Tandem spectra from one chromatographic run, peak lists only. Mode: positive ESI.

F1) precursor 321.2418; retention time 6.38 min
m/z:137.0997, abundance:238 | m/z:139.1511, abundance:216 | m/z:151.0085, abundance:324 | m/z:161.1375, abundance:187 | m/z:179.1052, abundance:261 | m/z:236.2394, abundance:352 | m/z:263.2346, abundance:449 | m/z:282.3141, abundance:199 | m/z:283.3154, abundance:216 | m/z:293.2400, abundance:244 | m/z:303.2265, abundance:193 | m/z:303.2923, abundance:363 | m/z:319.2492, abundance:114 | m/z:321.2392, abundance:999

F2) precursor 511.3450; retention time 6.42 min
m/z:121.0689, abundance:439 | m/z:127.1477, abundance:630 | m/z:144.0786, abundance:420 | m/z:145.0634, abundance:471 | m/z:153.1240, abundance:420 | m/z:237.1140, abundance:401 | m/z:239.1264, abundance:452 | m/z:243.1487, abundance:414 | m/z:243.2139, abundance:426 | m/z:260.1889, abundance:426 | m/z:265.1668, abundance:675 | m/z:282.2605, abundance:426 | m/z:315.1845, abundance:445 | m/z:319.1923, abundance:458 | m/z:397.1076, abundance:439 | m/z:443.2806, abundance:407 | m/z:451.3166, abundance:865 | m/z:493.3514, abundance:496 | m/z:495.3291, abundance:961 | m/z:509.2946, abundance:445 | m/z:509.3449, abundance:827 | m/z:511.3525, abundance:999

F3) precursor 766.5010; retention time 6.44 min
m/z:85.1004, abundance:364 | m/z:133.0837, abundance:596 | m/z:173.0985, abundance:310 | m/z:173.1176, abundance:379 | m/z:177.1115, abundance:674 | m/z:194.0921, abundance:320 | m/z:248.1745, abundance:335 | m/z:248.2090, abundance:526 | m/z:255.1471, abundance:379 | m/z:283.0198, abundance:448 | m/z:283.1764, abundance:330 | m/z:291.2317, abundance:640 | m/z:297.1815, abundance:325 | m/z:361.2108, abundance:335 | m/z:379.2253, abundance:310 | m/z:391.2505, abundance:409 | m/z:453.3275, abundance:310 | m/z:505.3415, abundance:325 | m/z:511.3963, abundance:374 | m/z:760.9681, abundance:310 | m/z:763.5546, abundance:999 | m/z:766.4998, abundance:866

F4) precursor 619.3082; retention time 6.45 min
m/z:105.0684, abundance:78 | m/z:165.1237, abundance:68 | m/z:201.1313, abundance:69 | m/z:221.1412, abundance:74 | m/z:234.1388, abundance:72 | m/z:256.1069, abundance:88 | m/z:266.1939, abundance:79 | m/z:269.0493, abundance:74 | m/z:287.1409, abundance:110 | m/z:321.2380, abundance:153 | m/z:335.2620, abundance:104 | m/z:343.2220, abundance:69 | m/z:420.3392, abundance:79 | m/z:447.2614, abundance:69 | m/z:500.3630, abundance:122 | m/z:502.7834, abundance:71 | m/z:539.3312, abundance:87 | m/z:582.4432, abundance:78 | m/z:591.3383, abundance:74 | m/z:603.3879, abundance:73 | m/z:617.3649, abundance:127 | m/z:619.3095, abundance:999

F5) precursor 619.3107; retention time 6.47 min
m/z:93.0692, abundance:214 | m/z:133.0831, abundance:298 | m/z:164.1112, abundance:260 | m/z:191.1099, abundance:260 | m/z:199.1207, abundance:228 | m/z:227.0630, abundance:235 | m/z:240.1574, abundance:214 | m/z:263.2056, abundance:214 | m/z:293.2230, abundance:217 | m/z:310.1877, abundance:224 | m/z:343.1117, abundance:224 | m/z:374.3519, abundance:231 | m/z:385.1951, abundance:330 | m/z:461.2176, abundance:277 | m/z:474.7294, abundance:210 | m/z:499.3573, abundance:379 | m/z:561.3615, abundance:249 | m/z:585.4124, abundance:291 | m/z:587.4198, abundance:228 | m/z:598.3641, abundance:270 | m/z:617.3782, abundance:410 | m/z:619.3111, abundance:999

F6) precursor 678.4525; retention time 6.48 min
m/z:89.0596, abundance:425 | m/z:99.0462, abundance:446 | m/z:155.0936, abundance:432 | m/z:178.1185, abundance:486 | m/z:221.1373, abundance:688 | m/z:233.1273, abundance:479 | m/z:241.1610, abundance:446 | m/z:243.1801, abundance:439 | m/z:250.1644, abundance:446 | m/z:281.2045, abundance:486 | m/z:320.1845, abundance:513 | m/z:333.7173, abundance:439 | m/z:363.2014, abundance:641 | m/z:391.7349, abundance:472 | m/z:449.7798, abundance:452 | m/z:487.3433, abundance:466 | m/z:607.3311, abundance:446 | m/z:623.4141, abundance:574 | m/z:658.4729, abundance:513 | m/z:674.4127, abundance:459 | m/z:675.3838, abundance:513 | m/z:678.4547, abundance:999

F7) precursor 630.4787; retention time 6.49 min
m/z:135.1123, abundance:281 | m/z:151.1098, abundance:415 | m/z:155.1109, abundance:277 | m/z:168.1031, abundance:281 | m/z:171.0985, abundance:290 | m/z:199.1265, abundance:294 | m/z:209.1240, abundance:366 | m/z:209.1722, abundance:352 | m/z:210.1970, abundance:277 | m/z:232.1388, abundance:348 | m/z:247.2050, abundance:446 | m/z:266.1230, abundance:277 | m/z:279.1866, abundance:277 | m/z:286.2124, abundance:281 | m/z:409.3229, abundance:281 | m/z:444.2361, abundance:281 | m/z:455.2265, abundance:281 | m/z:613.4577, abundance:312 | m/z:627.4355, abundance:357 | m/z:628.3558, abundance:285 | m/z:628.4222, abundance:281 | m/z:630.4782, abundance:999

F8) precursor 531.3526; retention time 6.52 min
m/z:97.0992, abundance:337 | m/z:107.0853, abundance:337 | m/z:119.0846, abundance:275 | m/z:135.0915, abundance:279 | m/z:179.1081, abundance:283 | m/z:189.1158, abundance:279 | m/z:201.1477, abundance:616 | m/z:227.1264, abundance:624 | m/z:228.1330, abundance:466 | m/z:231.1223, abundance:270 | m/z:245.0748, abundance:296 | m/z:245.1357, abundance:341 | m/z:247.1456, abundance:283 | m/z:343.2492, abundance:408 | m/z:371.2381, abundance:733 | m/z:387.2337, abundance:441 | m/z:388.2434, abundance:316 | m/z:502.8288, abundance:370 | m/z:513.3346, abundance:999 | m/z:519.4940, abundance:275 | m/z:529.2082, abundance:450 | m/z:531.3578, abundance:470

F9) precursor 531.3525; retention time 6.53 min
m/z:102.0661, abundance:520 | m/z:123.0764, abundance:534 | m/z:125.0963, abundance:911 | m/z:127.1085, abundance:438 | m/z:135.0899, abundance:486 | m/z:201.1494, abundance:589 | m/z:215.1861, abundance:575 | m/z:227.1265, abundance:999 | m/z:245.1345, abundance:657 | m/z:269.1699, abundance:596 | m/z:293.1391, abundance:479 | m/z:310.9424, abundance:445 | m/z:313.2128, abundance:527 | m/z:371.2513, abundance:616 | m/z:387.2414, abundance:753 | m/z:388.2534, abundance:452 | m/z:497.3389, abundance:500 | m/z:513.3440, abundance:746 | m/z:514.3463, abundance:513 | m/z:528.2610, abundance:459 | m/z:529.3189, abundance:794 | m/z:529.3611, abundance:657

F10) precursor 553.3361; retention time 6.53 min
m/z:99.0797, abundance:557 | m/z:121.0663, abundance:419 | m/z:133.0794, abundance:359 | m/z:151.1232, abundance:461 | m/z:207.1397, abundance:347 | m/z:245.0713, abundance:341 | m/z:269.1992, abundance:383 | m/z:291.1567, abundance:377 | m/z:291.1941, abundance:437 | m/z:343.2527, abundance:419 | m/z:369.2252, abundance:383 | m/z:381.2332, abundance:401 | m/z:418.7510, abundance:377 | m/z:430.7840, abundance:335 | m/z:455.1493, abundance:347 | m/z:466.3461, abundance:365 | m/z:471.3694, abundance:365 | m/z:471.6673, abundance:353 | m/z:521.7065, abundance:413 | m/z:533.7994, abundance:479 | m/z:551.4048, abundance:443 | m/z:553.3324, abundance:999

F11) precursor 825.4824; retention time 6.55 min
m/z:99.0460, abundance:164 | m/z:171.1009, abundance:274 | m/z:189.1157, abundance:296 | m/z:227.1280, abundance:891 | m/z:228.1364, abundance:195 | m/z:237.1169, abundance:173 | m/z:244.7383, abundance:190 | m/z:245.1374, abundance:999 | m/z:246.1451, abundance:205 | m/z:264.1834, abundance:166 | m/z:284.3299, abundance:301 | m/z:313.2746, abundance:951 | m/z:314.2713, abundance:234 | m/z:483.3675, abundance:467 | m/z:484.3600, abundance:248 | m/z:485.3716, abundance:217 | m/z:485.4050, abundance:173 | m/z:501.3832, abundance:335 | m/z:788.2874, abundance:176 | m/z:817.4077, abundance:180 | m/z:823.4740, abundance:166 | m/z:825.4781, abundance:180

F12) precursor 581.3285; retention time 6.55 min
m/z:133.0883, abundance:77 | m/z:137.0600, abundance:84 | m/z:142.0953, abundance:72 | m/z:165.1236, abundance:100 | m/z:171.1023, abundance:74 | m/z:211.0947, abundance:112 | m/z:227.1276, abundance:183 | m/z:243.1455, abundance:81 | m/z:246.1585, abundance:77 | m/z:260.2529, abundance:82 | m/z:261.0521, abundance:75 | m/z:275.1664, abundance:74 | m/z:293.1853, abundance:75 | m/z:318.2693, abundance:77 | m/z:393.2252, abundance:160 | m/z:497.3552, abundance:86 | m/z:513.2905, abundance:72 | m/z:563.3726, abundance:92 | m/z:564.2647, abundance:106 | m/z:579.3270, abundance:124 | m/z:579.3592, abundance:187 | m/z:581.3281, abundance:999

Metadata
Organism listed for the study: Homo sapiens
Acquired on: maXis
Preparation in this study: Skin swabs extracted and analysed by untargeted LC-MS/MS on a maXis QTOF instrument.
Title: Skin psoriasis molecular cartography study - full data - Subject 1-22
